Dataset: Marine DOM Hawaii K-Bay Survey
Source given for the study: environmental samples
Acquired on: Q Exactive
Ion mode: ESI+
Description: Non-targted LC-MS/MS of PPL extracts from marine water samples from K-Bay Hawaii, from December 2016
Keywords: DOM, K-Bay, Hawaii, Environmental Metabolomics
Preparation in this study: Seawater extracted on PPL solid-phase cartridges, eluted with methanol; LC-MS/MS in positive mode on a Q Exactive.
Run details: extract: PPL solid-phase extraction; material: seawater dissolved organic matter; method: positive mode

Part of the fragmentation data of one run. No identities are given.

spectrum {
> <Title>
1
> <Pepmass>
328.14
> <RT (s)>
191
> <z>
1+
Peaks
(123.0805; 41)
(147.0807; 36)
(159.0807; 33)
(161.0969; 46)
(163.0754; 36)
(173.0961; 35)
(175.1119; 40)
(177.0909; 50)
(201.0913; 47)
(203.1062; 45)
(205.0853; 47)
(219.1022; 37)
(229.1215; 36)
(233.1174; 33)
(247.0962; 83)
(247.1327; 33)
(264.1238; 35)
(265.1043; 73)
(269.0504; 79)
(275.0936; 50)
(275.1250; 44)
(292.1189; 58)
(293.1026; 98)
(293.1383; 39)
(294.0999; 34)
(310.1292; 64)
(311.1088; 100)
(328.1418; 58)
}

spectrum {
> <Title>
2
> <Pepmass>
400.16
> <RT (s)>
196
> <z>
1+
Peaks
(95.0491; 23)
(163.0753; 23)
(177.0915; 23)
(185.0967; 25)
(189.0910; 27)
(203.1064; 24)
(213.0920; 25)
(217.0855; 24)
(227.1076; 31)
(229.1224; 26)
(245.1176; 24)
(257.1171; 31)
(259.0954; 24)
(273.1117; 44)
(277.1071; 23)
(291.1227; 29)
(301.1068; 57)
(319.0816; 29)
(319.1175; 75)
(329.1019; 29)
(337.0916; 32)
(337.1289; 59)
(347.1128; 69)
(347.1503; 32)
(365.1238; 100)
(366.1231; 33)
(383.1344; 46)
(400.1583; 24)
}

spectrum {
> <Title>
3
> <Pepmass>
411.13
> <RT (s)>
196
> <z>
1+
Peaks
(189.0915; 30)
(213.0921; 36)
(215.1061; 33)
(239.1071; 31)
(243.1020; 32)
(257.1173; 30)
(259.0960; 32)
(285.1126; 44)
(287.1276; 35)
(301.1070; 37)
(313.1070; 35)
(329.1014; 32)
(331.1185; 65)
(347.1142; 31)
(348.1074; 32)
(348.1504; 35)
(349.1310; 58)
(359.1131; 52)
(359.1506; 30)
(365.1244; 32)
(366.1596; 32)
(376.1465; 40)
(377.1244; 100)
(393.1169; 56)
(394.1138; 33)
(394.1555; 63)
(395.1353; 91)
(411.1266; 58)
}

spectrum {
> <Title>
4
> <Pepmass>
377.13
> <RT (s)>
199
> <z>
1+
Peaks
(93.0700; 14)
(95.0491; 12)
(97.0648; 12)
(109.0648; 15)
(110.0601; 13)
(121.0646; 12)
(159.0807; 15)
(163.0753; 14)
(197.0963; 15)
(215.1068; 16)
(233.1163; 13)
(261.1124; 13)
(285.1131; 12)
(297.0969; 13)
(313.1084; 13)
(313.1453; 14)
(324.1177; 12)
(331.1212; 17)
(332.1558; 14)
(333.1435; 14)
(342.1365; 13)
(343.1353; 13)
(359.1121; 27)
(359.1592; 22)
(360.1091; 17)
(360.1476; 37)
(361.1394; 15)
(377.1248; 100)
}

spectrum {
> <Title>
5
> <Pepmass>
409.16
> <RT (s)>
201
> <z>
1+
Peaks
(109.0651; 41)
(211.1123; 32)
(213.0912; 34)
(215.1077; 40)
(229.0863; 35)
(255.1016; 33)
(285.1130; 41)
(299.1275; 39)
(300.1252; 34)
(327.1231; 36)
(328.1207; 35)
(329.1026; 35)
(329.1400; 39)
(345.1015; 42)
(345.1347; 53)
(346.1320; 69)
(363.1490; 38)
(364.1427; 48)
(373.1330; 54)
(374.1233; 55)
(375.1017; 41)
(375.1457; 39)
(391.1048; 42)
(391.1503; 85)
(391.1922; 33)
(392.1348; 100)
(393.1147; 59)
(393.1608; 35)
}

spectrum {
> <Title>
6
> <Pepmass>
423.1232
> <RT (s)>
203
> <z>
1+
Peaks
(83.0492; 16)
(109.0648; 18)
(161.0965; 16)
(189.0916; 16)
(197.0965; 16)
(201.0913; 17)
(225.1275; 17)
(227.1071; 19)
(239.1072; 21)
(253.1216; 18)
(269.1173; 16)
(315.1236; 20)
(341.1027; 19)
(341.1404; 17)
(343.1187; 25)
(359.1126; 29)
(360.1488; 21)
(361.1280; 27)
(377.1265; 16)
(387.1461; 21)
(388.1426; 23)
(389.1226; 49)
(405.1233; 35)
(405.1739; 29)
(406.1134; 20)
(406.1555; 49)
(407.1356; 35)
(423.1201; 100)
}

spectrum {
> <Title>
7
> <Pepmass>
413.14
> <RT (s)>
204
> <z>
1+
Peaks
(215.1067; 38)
(217.0869; 28)
(227.1055; 29)
(241.1217; 30)
(243.1015; 29)
(269.1167; 36)
(271.1313; 34)
(285.1120; 28)
(287.0907; 38)
(287.1273; 58)
(305.1016; 34)
(315.0859; 30)
(315.1220; 79)
(331.1171; 38)
(333.0968; 45)
(333.1339; 73)
(343.1180; 45)
(349.1297; 33)
(351.1045; 41)
(351.1434; 32)
(361.0915; 40)
(361.1289; 86)
(378.1187; 42)
(379.1018; 83)
(379.1397; 100)
(396.1239; 37)
(397.1131; 37)
(397.1586; 52)
}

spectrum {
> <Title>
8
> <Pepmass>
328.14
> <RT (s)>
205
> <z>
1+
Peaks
(83.0494; 34)
(99.0443; 40)
(117.0549; 42)
(119.0856; 37)
(120.0809; 100)
(159.0810; 34)
(163.0756; 42)
(173.0962; 37)
(175.1121; 35)
(177.0911; 42)
(201.0902; 42)
(205.0862; 35)
(219.1012; 53)
(229.0864; 59)
(229.1215; 43)
(247.0961; 72)
(247.1330; 34)
(265.1071; 88)
(266.1049; 34)
(275.0931; 49)
(275.1256; 52)
(292.1183; 33)
(293.1025; 86)
(293.1383; 47)
(310.1292; 53)
(311.1132; 93)
(311.1492; 49)
(328.1434; 53)
}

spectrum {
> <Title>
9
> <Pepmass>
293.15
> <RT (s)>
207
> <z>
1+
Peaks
(110.0601; 4)
(124.0757; 12)
(138.0912; 6)
(145.1014; 5)
(157.1012; 5)
(159.0804; 5)
(176.1071; 4)
(187.1118; 5)
(202.1225; 5)
(204.1024; 5)
(216.1029; 4)
(220.0973; 4)
(230.1176; 10)
(232.0969; 4)
(232.1330; 4)
(234.1125; 7)
(247.1430; 7)
(248.0933; 5)
(248.1266; 11)
(249.1239; 7)
(257.1273; 5)
(258.1111; 13)
(275.1018; 6)
(275.1389; 48)
(276.0874; 7)
(276.1229; 32)
(277.1210; 4)
(293.1491; 100)
}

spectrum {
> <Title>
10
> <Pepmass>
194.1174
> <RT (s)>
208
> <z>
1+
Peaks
(91.0543; 3)
(93.0700; 2)
(107.0491; 4)
(107.0856; 3)
(135.0441; 50)
(135.0801; 3)
(136.0474; 6)
(149.0601; 3)
(149.0966; 4)
(150.0916; 4)
(177.0906; 2)
(178.0863; 2)
(194.1176; 100)
}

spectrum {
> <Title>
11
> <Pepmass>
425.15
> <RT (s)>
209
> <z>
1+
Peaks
(185.0959; 37)
(201.0915; 40)
(211.1121; 40)
(213.0917; 37)
(239.1074; 40)
(241.1229; 43)
(271.0971; 44)
(281.1180; 38)
(285.1122; 38)
(297.1121; 43)
(299.1277; 63)
(301.1078; 45)
(315.1228; 42)
(327.1229; 50)
(343.1194; 51)
(345.0973; 39)
(345.1345; 74)
(361.1284; 56)
(362.1270; 45)
(373.1292; 59)
(389.1230; 47)
(390.1167; 61)
(391.0928; 59)
(391.1436; 100)
(407.1367; 64)
(408.1247; 83)
(409.1107; 39)
(409.1571; 77)
}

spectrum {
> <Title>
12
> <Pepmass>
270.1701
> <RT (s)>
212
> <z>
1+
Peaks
(83.0492; 6)
(95.0492; 6)
(107.0855; 9)
(109.0647; 9)
(119.0855; 3)
(123.0804; 7)
(133.1008; 3)
(135.0804; 6)
(147.0804; 8)
(151.0756; 6)
(161.0963; 7)
(163.0752; 7)
(165.0904; 8)
(179.0698; 6)
(179.1060; 7)
(189.0907; 10)
(192.1381; 5)
(193.0854; 6)
(207.1006; 12)
(208.0968; 5)
(210.1492; 14)
(224.1282; 6)
(235.0967; 9)
(252.1225; 6)
(252.1592; 21)
(253.1044; 11)
(253.1621; 6)
(270.1697; 100)
}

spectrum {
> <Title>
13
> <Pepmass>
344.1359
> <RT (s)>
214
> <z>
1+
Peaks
(83.0493; 39)
(86.0965; 77)
(135.0805; 43)
(148.1116; 70)
(159.0803; 40)
(161.0965; 51)
(177.0913; 45)
(185.1644; 59)
(189.0911; 54)
(191.1064; 41)
(193.0855; 54)
(203.1065; 46)
(217.0864; 42)
(217.1226; 52)
(219.1020; 48)
(235.0953; 54)
(245.1173; 64)
(263.0911; 95)
(263.1274; 68)
(273.1114; 37)
(281.1019; 72)
(291.0863; 54)
(291.1223; 73)
(309.0990; 100)
(309.1273; 96)
(326.1245; 38)
(327.1028; 65)
(327.1411; 58)
}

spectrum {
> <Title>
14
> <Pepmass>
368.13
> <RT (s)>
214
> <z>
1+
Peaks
(187.1120; 41)
(189.0910; 38)
(199.1121; 35)
(201.0907; 34)
(203.1068; 40)
(215.1071; 46)
(217.0858; 39)
(217.1222; 38)
(231.1019; 46)
(241.1223; 40)
(245.1169; 49)
(259.0957; 42)
(259.1329; 37)
(269.1168; 39)
(277.1074; 38)
(287.0916; 57)
(287.1274; 87)
(305.1019; 72)
(305.1389; 64)
(315.0859; 35)
(315.1226; 51)
(323.1116; 49)
(333.0974; 57)
(333.1343; 100)
(350.1216; 51)
(351.1109; 81)
(351.1483; 84)
(368.1348; 58)
}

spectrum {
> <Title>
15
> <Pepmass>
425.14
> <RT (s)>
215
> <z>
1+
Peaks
(215.1066; 36)
(227.1076; 35)
(253.1236; 38)
(255.1020; 51)
(269.1171; 40)
(281.1164; 31)
(285.1125; 39)
(299.1276; 54)
(301.1073; 35)
(315.1220; 33)
(317.1387; 35)
(327.1223; 50)
(343.1188; 44)
(345.0966; 34)
(345.1343; 81)
(361.1283; 50)
(362.1240; 36)
(363.1454; 45)
(373.1306; 63)
(389.1204; 45)
(390.1163; 35)
(391.1010; 37)
(391.1430; 96)
(407.1341; 61)
(408.1243; 67)
(409.1125; 41)
(409.1566; 49)
(425.1377; 100)
}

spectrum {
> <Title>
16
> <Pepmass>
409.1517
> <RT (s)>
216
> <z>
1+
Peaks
(157.1013; 29)
(185.0956; 26)
(227.1067; 25)
(239.1074; 33)
(241.1226; 34)
(283.1322; 30)
(285.1120; 28)
(299.1282; 34)
(327.1229; 41)
(328.1206; 26)
(329.1023; 29)
(329.1393; 39)
(345.0974; 25)
(345.1360; 37)
(346.1316; 51)
(347.1140; 37)
(357.1340; 39)
(363.1495; 33)
(364.1417; 33)
(373.1304; 43)
(374.1226; 46)
(375.0999; 34)
(375.1491; 49)
(391.1440; 77)
(392.1323; 80)
(393.1124; 38)
(393.1584; 28)
(409.1470; 100)
}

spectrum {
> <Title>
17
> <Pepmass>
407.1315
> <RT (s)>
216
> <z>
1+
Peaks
(83.0492; 13)
(109.0650; 13)
(120.0808; 12)
(147.0806; 12)
(157.1011; 11)
(187.0753; 11)
(215.1071; 12)
(297.1119; 11)
(315.1236; 11)
(325.1071; 13)
(327.1237; 11)
(343.1151; 20)
(344.1161; 12)
(344.1533; 10)
(345.1371; 11)
(361.1304; 19)
(362.1253; 14)
(362.1655; 11)
(371.1150; 11)
(371.1507; 13)
(372.1483; 22)
(373.1310; 15)
(389.1195; 32)
(389.1679; 15)
(390.1127; 28)
(390.1621; 33)
(391.1456; 17)
(407.1339; 100)
}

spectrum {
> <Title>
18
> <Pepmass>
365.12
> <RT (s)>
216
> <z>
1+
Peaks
(83.0494; 15)
(145.1014; 15)
(157.1012; 17)
(173.0964; 15)
(185.0963; 15)
(199.1118; 17)
(213.0912; 19)
(227.1063; 20)
(229.1212; 18)
(231.1019; 15)
(241.1225; 16)
(255.1022; 20)
(273.1135; 18)
(301.1080; 27)
(301.1447; 21)
(302.1396; 18)
(303.1280; 15)
(319.1193; 27)
(320.1534; 18)
(321.1443; 20)
(329.1042; 19)
(330.1371; 20)
(347.1152; 34)
(347.1574; 32)
(348.1052; 27)
(348.1463; 52)
(349.1324; 22)
(365.1229; 100)
}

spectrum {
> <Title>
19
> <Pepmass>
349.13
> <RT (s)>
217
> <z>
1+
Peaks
(86.0965; 11)
(109.0647; 11)
(120.0805; 9)
(135.0804; 10)
(157.1013; 11)
(171.1168; 10)
(185.0957; 11)
(190.0859; 9)
(199.1118; 11)
(211.1118; 9)
(215.1062; 14)
(243.1011; 9)
(257.1179; 12)
(268.1543; 24)
(285.1130; 16)
(286.1077; 9)
(290.1027; 9)
(303.1247; 15)
(304.1193; 17)
(305.1492; 13)
(313.1090; 9)
(314.1003; 10)
(314.1389; 12)
(331.1214; 24)
(331.1606; 13)
(332.1128; 25)
(332.1520; 17)
(349.1315; 100)
}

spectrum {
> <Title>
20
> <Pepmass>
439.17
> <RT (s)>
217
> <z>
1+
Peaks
(95.0491; 36)
(109.0649; 39)
(227.1069; 39)
(241.1225; 44)
(269.1171; 54)
(285.1120; 50)
(297.1118; 38)
(313.1068; 40)
(313.1432; 42)
(331.1175; 43)
(341.1387; 68)
(357.1333; 44)
(359.1129; 76)
(359.1504; 44)
(375.1093; 46)
(375.1487; 42)
(376.1411; 52)
(377.1178; 58)
(386.1285; 38)
(387.1022; 60)
(387.1459; 44)
(403.1399; 45)
(404.1364; 58)
(405.1117; 100)
(405.1585; 45)
(421.1541; 45)
(422.1429; 79)
(423.1216; 72)
}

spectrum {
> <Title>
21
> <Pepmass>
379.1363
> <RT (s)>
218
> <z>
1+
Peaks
(124.0759; 16)
(175.0755; 14)
(201.0918; 16)
(211.1122; 16)
(213.0907; 17)
(215.1067; 15)
(223.1123; 15)
(227.1065; 18)
(241.1234; 20)
(245.1176; 15)
(255.1011; 17)
(269.1175; 14)
(271.1345; 17)
(273.1136; 18)
(287.1280; 16)
(297.1121; 20)
(315.1236; 32)
(316.1205; 20)
(333.1368; 25)
(334.1309; 22)
(343.1191; 22)
(344.1152; 20)
(345.1394; 15)
(361.1330; 42)
(362.1226; 45)
(362.1675; 31)
(363.1478; 18)
(379.1414; 100)
}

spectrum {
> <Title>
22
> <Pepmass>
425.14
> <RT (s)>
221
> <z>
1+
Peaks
(173.0963; 37)
(211.1111; 38)
(227.1071; 46)
(243.1004; 35)
(255.1373; 36)
(257.1175; 39)
(271.1333; 35)
(273.1118; 34)
(281.1166; 35)
(283.1321; 33)
(299.1274; 68)
(317.1388; 37)
(327.1224; 49)
(343.1181; 45)
(345.0965; 38)
(345.1340; 83)
(361.1299; 47)
(363.1450; 56)
(373.1290; 52)
(389.1199; 44)
(390.1148; 52)
(391.1007; 42)
(391.1410; 100)
(407.1337; 58)
(408.1217; 48)
(408.1783; 35)
(409.1542; 64)
(425.1359; 72)
}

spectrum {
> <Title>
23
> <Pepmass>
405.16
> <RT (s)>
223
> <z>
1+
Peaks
(81.0703; 9)
(83.0492; 15)
(95.0491; 11)
(97.0648; 10)
(119.0856; 10)
(135.0800; 11)
(153.0547; 9)
(159.0803; 11)
(167.0700; 10)
(205.0857; 10)
(213.0917; 9)
(289.1073; 11)
(307.1174; 17)
(325.1278; 13)
(335.1140; 11)
(341.1394; 12)
(342.1371; 11)
(353.1218; 14)
(359.1516; 11)
(360.1500; 15)
(362.2324; 14)
(370.1259; 12)
(371.1328; 15)
(387.1055; 10)
(387.1525; 18)
(388.1390; 22)
(388.1820; 15)
(405.1583; 100)
}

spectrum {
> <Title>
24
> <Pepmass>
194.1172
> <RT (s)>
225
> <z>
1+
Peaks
(91.0542; 3)
(93.0700; 2)
(107.0492; 5)
(107.0856; 3)
(121.0649; 2)
(121.1011; 2)
(135.0441; 51)
(135.0801; 4)
(136.0476; 7)
(149.0596; 2)
(149.0963; 5)
(150.0914; 4)
(166.1227; 5)
(176.1072; 4)
(177.0904; 3)
(194.1176; 100)
}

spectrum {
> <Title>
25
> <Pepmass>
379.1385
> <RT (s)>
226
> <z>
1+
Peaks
(109.0650; 12)
(157.1013; 13)
(159.0805; 12)
(185.0956; 14)
(201.0906; 13)
(211.1117; 13)
(213.0911; 12)
(215.1065; 15)
(227.1068; 14)
(241.1222; 16)
(269.1175; 16)
(287.1281; 19)
(297.1122; 18)
(299.1279; 14)
(315.1234; 28)
(316.1221; 18)
(317.1406; 13)
(333.1363; 19)
(334.1286; 20)
(335.1583; 14)
(343.1196; 19)
(344.1140; 14)
(361.1283; 37)
(361.1692; 14)
(362.1200; 33)
(362.1658; 31)
(363.1493; 19)
(379.1389; 100)
}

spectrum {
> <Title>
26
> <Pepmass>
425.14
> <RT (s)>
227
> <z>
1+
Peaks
(95.0493; 31)
(203.1069; 30)
(213.0924; 31)
(243.1022; 36)
(255.1018; 38)
(273.1108; 33)
(285.1119; 32)
(299.1273; 40)
(301.1433; 32)
(315.1236; 33)
(317.1388; 36)
(327.1226; 50)
(329.1394; 33)
(343.1182; 43)
(345.0960; 34)
(345.1335; 83)
(355.1177; 32)
(361.1273; 39)
(363.1456; 51)
(373.1283; 70)
(379.1420; 32)
(389.1218; 48)
(390.1149; 43)
(391.1013; 41)
(391.1426; 100)
(407.1319; 55)
(408.1232; 43)
(409.1541; 64)
}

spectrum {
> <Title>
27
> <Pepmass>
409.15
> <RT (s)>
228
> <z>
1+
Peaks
(109.0649; 20)
(201.0914; 24)
(213.0906; 20)
(227.1070; 24)
(253.1226; 19)
(271.1320; 21)
(281.1171; 19)
(283.1323; 23)
(285.1116; 29)
(299.1278; 24)
(301.1436; 22)
(327.1229; 34)
(329.1390; 30)
(345.1351; 37)
(346.1315; 32)
(347.1520; 24)
(357.1345; 25)
(363.1475; 19)
(364.1396; 23)
(373.1302; 35)
(374.1228; 29)
(375.0998; 24)
(375.1482; 36)
(391.1432; 47)
(392.1331; 56)
(393.1180; 22)
(393.1616; 39)
(409.1490; 100)
}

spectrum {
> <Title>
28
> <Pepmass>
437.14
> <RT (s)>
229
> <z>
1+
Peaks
(109.0649; 22)
(119.0857; 18)
(124.0756; 17)
(201.0903; 19)
(211.1113; 17)
(239.1067; 18)
(243.1016; 20)
(267.1373; 19)
(285.1114; 20)
(311.1286; 20)
(313.1438; 19)
(327.1231; 19)
(345.1347; 18)
(355.1180; 19)
(357.1338; 24)
(373.1303; 19)
(374.1276; 19)
(375.1463; 23)
(385.1284; 21)
(391.1417; 21)
(401.1242; 22)
(401.1638; 22)
(403.1436; 43)
(419.1309; 37)
(420.1183; 24)
(420.1777; 32)
(421.1544; 21)
(437.1419; 100)
}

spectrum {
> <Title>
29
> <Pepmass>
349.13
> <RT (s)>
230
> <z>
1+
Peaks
(105.0700; 11)
(107.0854; 11)
(109.0646; 10)
(143.0854; 10)
(157.1015; 15)
(171.1167; 10)
(173.0955; 13)
(187.1115; 12)
(197.0962; 10)
(201.0910; 10)
(211.1115; 13)
(215.1066; 15)
(241.1224; 10)
(243.1004; 13)
(257.1166; 11)
(258.1130; 11)
(285.1131; 17)
(285.1484; 12)
(286.1089; 13)
(303.1242; 20)
(304.1196; 17)
(304.1594; 10)
(313.1437; 11)
(331.1210; 30)
(331.1568; 19)
(332.1151; 22)
(332.1498; 26)
(349.1292; 100)
}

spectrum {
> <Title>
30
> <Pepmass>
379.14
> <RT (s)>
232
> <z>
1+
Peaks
(119.0856; 14)
(131.0856; 13)
(157.1010; 16)
(201.0907; 14)
(227.1074; 20)
(255.1016; 15)
(269.1173; 22)
(271.1322; 16)
(273.1122; 14)
(287.1280; 13)
(297.1120; 19)
(299.1275; 15)
(315.1230; 25)
(315.1585; 13)
(316.1212; 23)
(317.1406; 16)
(333.1355; 22)
(334.1295; 18)
(343.1176; 15)
(343.1547; 13)
(344.1142; 15)
(344.1536; 15)
(361.1291; 35)
(361.1772; 17)
(362.1230; 36)
(362.1652; 24)
(363.1493; 23)
(379.1392; 100)
}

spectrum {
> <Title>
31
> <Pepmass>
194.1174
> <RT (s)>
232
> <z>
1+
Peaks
(91.0542; 5)
(107.0491; 4)
(107.0854; 3)
(110.0601; 2)
(121.0645; 2)
(121.1009; 2)
(135.0440; 49)
(135.0800; 3)
(136.0474; 6)
(149.0609; 2)
(149.0963; 4)
(150.0916; 4)
(176.1070; 7)
(177.0908; 2)
(194.1174; 100)
}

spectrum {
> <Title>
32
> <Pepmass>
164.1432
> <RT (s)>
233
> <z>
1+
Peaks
(120.0808; 18)
(135.1042; 85)
(136.1128; 21)
(164.1434; 100)
}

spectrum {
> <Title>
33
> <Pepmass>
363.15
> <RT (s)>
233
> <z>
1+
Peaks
(81.0700; 9)
(83.0492; 10)
(95.0490; 10)
(121.0648; 10)
(123.0805; 10)
(125.0596; 12)
(145.1010; 11)
(157.1012; 10)
(159.0802; 10)
(161.0964; 13)
(171.1165; 10)
(173.0963; 11)
(189.0907; 11)
(211.1117; 11)
(225.1279; 9)
(243.1036; 9)
(253.1224; 10)
(257.1175; 9)
(271.1332; 13)
(299.1292; 17)
(300.1239; 13)
(317.1403; 19)
(318.1350; 16)
(328.1185; 12)
(345.1370; 28)
(346.1302; 32)
(346.1674; 13)
(363.1453; 100)
}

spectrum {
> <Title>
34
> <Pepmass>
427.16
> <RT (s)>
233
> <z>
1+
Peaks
(175.0748; 32)
(213.0914; 36)
(215.1071; 35)
(229.1219; 48)
(257.1174; 41)
(273.1115; 40)
(283.1326; 37)
(285.1122; 49)
(287.1274; 35)
(301.1068; 54)
(301.1425; 36)
(311.1263; 33)
(319.1173; 45)
(329.1010; 41)
(329.1379; 68)
(345.1332; 43)
(347.1119; 70)
(347.1501; 66)
(357.1338; 43)
(365.1234; 57)
(375.1065; 66)
(375.1444; 84)
(392.1401; 37)
(393.1104; 100)
(393.1630; 75)
(410.1482; 57)
(411.1204; 65)
(411.1684; 37)
}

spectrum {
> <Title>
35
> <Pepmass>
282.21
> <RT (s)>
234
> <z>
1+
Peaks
(105.0698; 4)
(107.0855; 4)
(109.0648; 5)
(119.0855; 5)
(121.0647; 4)
(124.0758; 4)
(133.1015; 5)
(135.0804; 6)
(145.1006; 5)
(149.0959; 5)
(163.0753; 5)
(173.0959; 6)
(175.1115; 7)
(177.0919; 8)
(191.1061; 6)
(205.0864; 5)
(219.1007; 10)
(220.1338; 5)
(222.1128; 4)
(236.1287; 4)
(236.2007; 8)
(237.1092; 8)
(247.0970; 5)
(264.1234; 8)
(264.1960; 6)
(265.1074; 7)
(266.1380; 6)
(282.2060; 100)
}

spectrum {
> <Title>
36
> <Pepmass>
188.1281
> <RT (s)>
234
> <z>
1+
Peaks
(79.0544; 8)
(83.0857; 17)
(93.0700; 5)
(97.1012; 28)
(107.0855; 35)
(108.0887; 4)
(124.1121; 15)
(125.0961; 41)
(126.0997; 5)
(135.0804; 27)
(142.1227; 20)
(152.1070; 8)
(153.0911; 19)
(170.1176; 100)
(171.1207; 15)
}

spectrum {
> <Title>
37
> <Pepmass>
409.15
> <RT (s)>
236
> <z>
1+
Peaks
(109.0648; 23)
(171.1174; 23)
(213.0919; 22)
(215.1075; 22)
(227.1071; 29)
(241.1219; 26)
(253.1238; 22)
(283.1327; 26)
(285.1119; 24)
(299.1273; 34)
(301.1433; 24)
(327.1223; 36)
(329.1398; 30)
(345.1349; 43)
(346.1314; 38)
(347.1501; 29)
(357.1337; 36)
(363.1454; 24)
(373.1264; 28)
(374.1223; 33)
(375.1024; 23)
(375.1469; 49)
(391.1416; 59)
(392.1310; 58)
(392.1822; 32)
(393.1086; 25)
(393.1616; 35)
(409.1470; 100)
}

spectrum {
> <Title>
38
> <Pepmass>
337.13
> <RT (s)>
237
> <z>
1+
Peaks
(124.0755; 17)
(145.1009; 18)
(159.1168; 17)
(171.1166; 19)
(173.0958; 18)
(187.1116; 16)
(189.0911; 19)
(201.0917; 18)
(213.0905; 17)
(227.1065; 18)
(229.1226; 19)
(231.0998; 21)
(245.1171; 22)
(273.1129; 29)
(273.1487; 18)
(274.1086; 24)
(274.1446; 16)
(291.1263; 25)
(292.1189; 28)
(293.1494; 33)
(301.1426; 18)
(302.1064; 18)
(302.1347; 17)
(319.1226; 38)
(319.1609; 22)
(320.1138; 41)
(320.1508; 41)
(337.1288; 100)
}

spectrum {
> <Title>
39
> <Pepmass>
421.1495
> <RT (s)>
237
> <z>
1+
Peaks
(93.0698; 12)
(95.0490; 11)
(105.0698; 10)
(109.0650; 11)
(119.0856; 10)
(121.0645; 10)
(159.0802; 10)
(187.1117; 11)
(211.1115; 10)
(227.1071; 10)
(269.1179; 13)
(283.1320; 12)
(311.1275; 13)
(339.1228; 10)
(341.1369; 10)
(343.1189; 9)
(357.1332; 16)
(358.1300; 11)
(358.1661; 10)
(375.1449; 11)
(376.1442; 14)
(385.1285; 16)
(386.1230; 15)
(403.1400; 31)
(404.1325; 25)
(404.1792; 14)
(405.1620; 14)
(421.1485; 100)
}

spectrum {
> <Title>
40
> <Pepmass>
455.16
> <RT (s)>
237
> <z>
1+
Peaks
(95.0492; 29)
(135.0803; 32)
(187.1117; 29)
(189.0909; 29)
(217.0859; 29)
(253.1219; 29)
(269.1176; 35)
(273.1131; 32)
(283.1326; 33)
(285.1121; 30)
(287.1272; 30)
(311.1268; 41)
(315.1225; 31)
(329.1388; 33)
(331.1167; 31)
(347.1504; 29)
(357.1329; 74)
(373.1288; 38)
(375.1016; 48)
(375.1459; 86)
(385.1253; 44)
(391.1395; 32)
(393.1591; 36)
(403.1405; 88)
(421.1532; 100)
(438.1432; 33)
(439.1662; 54)
(447.3459; 50)
}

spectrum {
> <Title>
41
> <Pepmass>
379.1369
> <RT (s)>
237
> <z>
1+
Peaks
(157.1018; 14)
(169.1013; 12)
(173.0961; 13)
(183.1163; 12)
(187.1114; 13)
(213.0906; 13)
(215.1074; 13)
(227.1065; 17)
(255.1384; 12)
(269.1172; 17)
(273.1118; 19)
(287.1280; 19)
(297.1113; 12)
(299.1279; 17)
(315.1225; 33)
(315.1586; 12)
(316.1204; 17)
(317.1404; 17)
(333.1366; 19)
(334.1279; 16)
(343.1171; 15)
(344.1119; 15)
(361.1282; 38)
(361.1694; 18)
(362.1237; 36)
(362.1611; 25)
(363.1469; 21)
(379.1377; 100)
}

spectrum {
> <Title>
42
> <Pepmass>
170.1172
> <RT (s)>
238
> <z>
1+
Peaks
(79.0545; 39)
(81.0700; 13)
(83.0857; 73)
(86.0601; 13)
(88.9527; 11)
(89.0710; 36)
(93.0699; 21)
(97.0077; 13)
(97.1012; 100)
(98.1045; 10)
(100.1121; 34)
(107.0855; 98)
(108.0889; 11)
(109.1012; 10)
(111.0804; 11)
(120.0237; 7)
(124.1121; 53)
(125.0961; 98)
(126.0994; 10)
(130.0079; 13)
(135.0804; 42)
(136.0839; 6)
(142.1227; 29)
(142.1464; 17)
(148.0184; 17)
(152.1071; 9)
(153.0912; 23)
(170.1176; 66)
}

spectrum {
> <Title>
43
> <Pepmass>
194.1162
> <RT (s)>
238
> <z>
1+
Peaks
(91.0541; 2)
(93.0700; 2)
(107.0493; 5)
(107.0857; 3)
(110.0600; 3)
(121.0646; 3)
(121.1012; 2)
(135.0440; 54)
(135.0801; 3)
(136.0474; 6)
(149.0598; 3)
(149.0961; 5)
(150.0913; 6)
(153.0909; 4)
(176.1066; 3)
(177.0904; 3)
(194.1174; 100)
}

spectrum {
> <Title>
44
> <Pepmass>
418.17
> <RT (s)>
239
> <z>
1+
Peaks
(95.0493; 36)
(105.0698; 35)
(109.0649; 35)
(125.0597; 39)
(145.1013; 40)
(157.1014; 36)
(161.0962; 33)
(163.0751; 33)
(173.0960; 41)
(203.1065; 39)
(213.0919; 35)
(215.1066; 33)
(231.1013; 34)
(273.1127; 40)
(291.1227; 46)
(301.1061; 41)
(319.1180; 92)
(329.1003; 34)
(337.1282; 79)
(347.1114; 66)
(355.1526; 41)
(365.1227; 100)
(365.1602; 36)
(373.1285; 35)
(383.1318; 78)
(384.1366; 41)
(401.1164; 69)
(401.1751; 56)
}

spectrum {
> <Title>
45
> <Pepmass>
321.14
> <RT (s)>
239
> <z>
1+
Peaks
(119.0856; 17)
(121.1011; 15)
(124.0758; 15)
(143.0855; 15)
(145.1010; 16)
(147.1167; 15)
(157.1011; 19)
(159.1170; 15)
(161.0964; 14)
(164.0704; 15)
(171.1174; 18)
(173.0961; 17)
(175.0753; 14)
(175.1117; 14)
(187.1109; 19)
(189.0907; 15)
(203.1067; 14)
(215.1066; 30)
(229.1210; 17)
(257.1180; 19)
(258.1141; 17)
(275.1301; 16)
(276.1231; 21)
(303.1268; 33)
(304.1178; 44)
(304.1564; 21)
(304.1919; 20)
(321.1378; 100)
}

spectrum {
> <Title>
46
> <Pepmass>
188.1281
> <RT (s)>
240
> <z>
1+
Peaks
(79.0545; 8)
(83.0857; 14)
(93.0700; 6)
(97.1013; 28)
(107.0856; 34)
(108.0889; 4)
(124.1121; 16)
(125.0962; 40)
(135.0805; 25)
(142.1228; 21)
(152.1069; 9)
(153.0911; 20)
(154.0942; 4)
(170.1177; 100)
(171.1208; 14)
}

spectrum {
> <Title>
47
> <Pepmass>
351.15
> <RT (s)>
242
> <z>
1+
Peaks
(119.0853; 15)
(124.0757; 16)
(157.1009; 17)
(171.1170; 15)
(173.0961; 18)
(187.1115; 14)
(199.1119; 22)
(201.0906; 15)
(213.0913; 14)
(227.1064; 14)
(231.1013; 15)
(241.1223; 16)
(243.1006; 14)
(259.1320; 18)
(269.1177; 16)
(287.1282; 35)
(288.1246; 21)
(305.1408; 19)
(306.1322; 22)
(315.1239; 17)
(316.1196; 15)
(317.1391; 16)
(333.0981; 15)
(333.1384; 42)
(334.1299; 48)
(334.1665; 20)
(335.1512; 21)
(351.1452; 100)
}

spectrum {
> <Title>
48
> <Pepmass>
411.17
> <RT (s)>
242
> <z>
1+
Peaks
(211.1125; 31)
(213.0921; 32)
(229.1219; 31)
(241.1225; 36)
(257.1171; 43)
(269.1166; 38)
(285.1118; 48)
(287.1277; 41)
(301.1068; 31)
(303.1227; 33)
(313.1063; 45)
(313.1430; 44)
(329.1387; 41)
(331.1174; 74)
(331.1538; 47)
(347.1112; 42)
(348.1484; 33)
(349.1286; 48)
(359.1093; 51)
(359.1510; 53)
(375.1472; 42)
(376.1460; 47)
(377.1194; 100)
(377.1688; 56)
(393.1183; 31)
(393.1614; 45)
(394.1539; 50)
(395.1301; 90)
}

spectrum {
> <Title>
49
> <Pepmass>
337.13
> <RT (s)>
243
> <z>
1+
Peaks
(124.0759; 21)
(147.0800; 20)
(157.1012; 21)
(171.1163; 23)
(185.0959; 25)
(187.1112; 19)
(203.1065; 28)
(215.1067; 21)
(217.1223; 23)
(227.1078; 28)
(229.1222; 21)
(231.0996; 23)
(245.1158; 25)
(273.1104; 31)
(274.1099; 20)
(275.1290; 19)
(291.1245; 31)
(292.1189; 26)
(293.1492; 60)
(301.1078; 23)
(302.1038; 20)
(302.1403; 21)
(319.1212; 45)
(319.1587; 21)
(320.1143; 46)
(320.1511; 47)
(321.1359; 22)
(337.1283; 100)
}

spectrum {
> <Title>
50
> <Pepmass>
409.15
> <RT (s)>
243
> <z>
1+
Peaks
(211.1124; 18)
(225.1284; 18)
(227.1069; 22)
(229.1215; 19)
(243.1012; 19)
(255.1379; 19)
(257.1150; 22)
(283.1324; 25)
(285.1118; 21)
(299.1269; 29)
(301.1431; 19)
(311.1273; 20)
(327.1227; 23)
(329.1384; 32)
(331.1173; 18)
(345.1346; 34)
(346.1303; 19)
(347.1497; 31)
(357.1338; 25)
(373.1302; 26)
(374.1224; 26)
(375.0999; 20)
(375.1469; 42)
(391.1406; 45)
(392.1315; 38)
(392.1834; 21)
(393.1600; 33)
(409.1469; 100)
}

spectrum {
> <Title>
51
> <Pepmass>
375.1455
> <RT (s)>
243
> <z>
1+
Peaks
(95.0493; 10)
(109.0647; 14)
(119.0859; 10)
(145.1009; 10)
(163.0760; 10)
(177.0911; 13)
(189.0910; 11)
(206.1176; 10)
(207.1018; 13)
(231.1012; 13)
(249.1116; 12)
(277.1067; 19)
(295.1176; 17)
(299.1111; 12)
(305.1003; 12)
(305.1385; 11)
(311.1269; 11)
(312.1205; 13)
(313.1278; 15)
(323.1122; 23)
(323.1483; 13)
(329.1426; 15)
(335.1115; 11)
(341.1229; 26)
(357.1351; 19)
(358.1298; 20)
(358.1679; 11)
(375.1459; 100)
}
